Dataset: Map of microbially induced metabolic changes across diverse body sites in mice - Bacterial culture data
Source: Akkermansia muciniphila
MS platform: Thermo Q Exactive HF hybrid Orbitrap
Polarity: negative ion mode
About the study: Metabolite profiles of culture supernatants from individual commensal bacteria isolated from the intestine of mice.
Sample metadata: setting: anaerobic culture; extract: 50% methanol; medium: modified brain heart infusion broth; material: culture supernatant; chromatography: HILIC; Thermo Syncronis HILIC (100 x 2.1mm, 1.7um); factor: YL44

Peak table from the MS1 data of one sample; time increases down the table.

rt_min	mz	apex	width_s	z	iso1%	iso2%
9.13	144.955	1.2e4	43	-	-	-
9.14	100.952	2.1e4	10	-	-	-
9.18	100.952	2.4e4	7	1	11	-
9.19	115.944	1.8e4	5	-	-	-
9.21	102.932	9.5e4	79	-	-	-
9.21	97.931	3.2e4	11	-	-	-
9.21	100.914	2.3e4	33	-	-	-
9.21	158.900	1.3e4	4	-	-	-
9.23	90.027	2.6e4	152	-	-	-
9.24	146.921	5.7e4	81	-	-	-
9.26	100.914	1.9e4	14	-	-	-
9.27	116.035	3.1e4	14	-	-	-
9.27	119.924	1.6e4	27	-	-	-
9.28	100.926	6.7e4	7	-	-	-
9.28	158.900	1.2e4	38	-	-	-
9.29	142.928	1.0e5	67	-	-	-
9.29	183.933	6.1e4	54	-	-	-
9.29	115.897	2.0e4	8	-	-	-
9.31	101.941	3.1e4	27	-	-	-
9.31	97.931	2.9e4	9	-	-	-
9.31	100.952	2.4e4	5	-	-	-
9.34	100.952	2.2e4	12	-	-	-
9.34	83.930	1.4e4	35	-	-	-
9.36	100.926	5.3e4	3	-	-	-
9.39	100.926	6.1e4	6	-	-	-
9.41	155.873	1.2e4	44	-	-	-
9.42	101.941	2.8e4	17	-	-	-
9.46	97.931	2.8e4	8	-	-	-
9.47	119.924	1.4e4	36	-	-	-
9.50	100.926	5.6e4	5	-	-	-
9.51	116.035	2.8e4	8	-	-	-
9.52	128.928	3.5e4	95	-	-	-
9.53	115.897	2.0e4	24	-	-	-
9.53	331.106	1.6e4	6	-	-	-
9.57	146.927	1.9e4	17	-	-	-
9.57	174.925	1.4e4	98	-	-	-
9.58	129.936	2.9e4	110	-	-	-
9.60	312.835	3.7e4	68	-	-	-
9.60	136.892	1.4e4	90	-	-	-
9.61	100.926	5.4e4	12	-	-	-
9.61	145.931	2.4e4	5	-	-	-
9.64	96.969	5.3e4	5	-	-	-
9.65	115.943	1.7e4	13	-	-	-
9.66	179.055	2.5e4	8	-	-	-
9.67	116.035	3.2e4	5	-	-	-
9.67	189.920	2.8e4	96	-	-	-
9.67	137.891	1.9e4	84	-	-	-
9.67	115.897	1.5e4	17	-	-	-
9.71	145.931	2.0e4	13	-	-	-
9.72	331.106	1.9e4	7	-	-	-
9.74	117.919	6.6e4	46	-	-	-
9.74	101.941	2.1e4	5	-	-	-
9.75	100.914	2.0e4	26	-	-	-
9.77	328.808	3.3e4	72	-	-	-
9.80	179.055	1.8e4	11	-	-	-
9.81	100.926	5.0e4	8	-	-	-
9.81	100.952	1.8e4	10	1	11	-
9.81	115.943	1.7e4	17	-	-	-
9.82	116.035	3.2e4	30	-	-	-
9.84	101.941	2.3e4	6	-	-	-
9.85	100.926	4.2e4	5	-	-	-
9.86	96.969	3.6e4	5	-	-	-
9.91	117.928	5.0e4	15	-	-	-
9.91	101.941	2.0e4	7	-	-	-
9.91	146.927	1.9e4	24	-	-	-
9.94	119.907	4.3e4	117	-	-	-
9.98	114.934	2.2e4	9	-	-	-
9.99	100.926	4.2e4	24	-	-	-
9.99	144.066	1.4e4	18	-	-	-
10.00	142.928	6.6e4	39	-	-	-
10.00	145.931	1.7e4	23	-	-	-
10.04	121.904	1.4e4	93	-	-	-
10.05	101.941	2.2e4	13	-	-	-
10.05	195.050	1.8e4	44	-	-	-
10.13	146.927	1.4e4	3	-	-	-
10.14	207.836	5.5e4	24	-	-	-
10.18	207.836	6.2e4	6	-	-	-
10.18	114.934	2.1e4	17	-	-	-
10.18	331.106	1.2e4	12	-	-	-
10.23	101.941	1.7e4	9	-	-	-
10.24	117.928	3.8e4	5	-	-	-
10.25	96.969	2.2e4	6	-	-	-
10.32	207.836	7.0e4	76	-	-	-
10.32	117.928	4.1e4	8	-	-	-
10.32	127.870	1.4e4	92	-	-	-
10.33	100.926	3.0e4	4	-	-	-
10.37	144.066	1.3e4	95	-	-	-
10.39	96.969	2.0e4	5	-	-	-
10.42	118.924	5.5e4	2	-	-	-
10.42	125.873	2.3e4	79	-	-	-
10.43	117.928	3.4e4	27	1	11	-
10.43	100.926	2.5e4	20	-	-	-
10.44	215.867	7.8e4	99	-	-	-
10.44	133.014	1.5e4	105	-	-	-
10.44	97.931	1.2e4	5	-	-	-
10.46	96.969	1.7e4	5	-	-	-
10.47	205.839	7.6e4	98	1	1	-
10.47	146.923	3.2e4	32	-	-	-
10.49	116.035	2.5e4	24	-	-	-
10.52	100.926	2.3e4	3	-	-	-
10.53	117.919	3.3e4	13	-	-	-
10.61	209.833	2.3e4	89	-	-	-
10.61	101.941	1.3e4	7	-	-	-
10.79	100.926	1.9e4	3	-	-	-
10.82	118.924	4.3e4	4	-	-	-
10.89	257.818	1.3e4	6	-	-	-
10.89	114.934	1.2e4	15	-	-	-
10.92	195.810	3.9e4	25	-	-	-
10.92	117.928	2.7e4	41	-	-	-
10.92	116.035	2.2e4	13	-	-	-
10.92	199.804	2.2e4	20	-	-	-
10.94	197.807	4.6e4	28	-	-	-
10.95	100.926	2.1e4	17	-	-	-
10.99	101.941	1.2e4	24	-	-	-
11.01	117.919	2.7e4	6	-	-	-
11.10	100.926	1.8e4	4	-	-	-
11.13	98.939	5.7e4	9	-	-	-
11.14	116.035	2.3e4	8	-	-	-
11.18	117.919	2.9e4	20	-	-	-
11.19	100.926	2.1e4	7	-	-	-
11.20	142.928	4.1e4	39	-	-	-
11.20	116.035	2.2e4	13	-	-	-
11.29	225.896	4.1e4	90	-	-	-
11.29	227.893	1.3e4	36	-	-	-
11.30	119.907	2.7e4	11	-	-	-
11.30	100.926	1.9e4	5	1	9	-
11.30	114.934	1.2e4	22	-	-	-
11.38	142.928	3.7e4	28	-	-	-
11.38	117.919	2.7e4	4	-	-	-
11.42	100.926	1.7e4	7	-	-	-
11.45	96.960	1.4e4	5	-	-	-
11.48	114.934	1.3e4	8	-	-	-
11.52	116.035	2.0e4	8	-	-	-
11.53	100.926	1.7e4	7	-	-	-
11.54	96.960	1.2e4	13	-	-	-
11.61	117.928	2.4e4	8	-	-	-
11.69	100.926	1.7e4	8	-	-	-
11.72	116.035	2.1e4	8	-	-	-
11.76	100.925	1.5e4	4	-	-	-
11.78	117.928	2.6e4	7	1	12	-
11.78	119.907	2.2e4	5	-	-	-
11.80	117.919	3.0e4	24	-	-	-
11.81	192.928	4.2e4	63	-	-	-
11.83	116.035	2.2e4	13	-	-	-
11.92	117.919	2.6e4	11	-	-	-
11.96	146.923	3.7e4	64	-	-	-
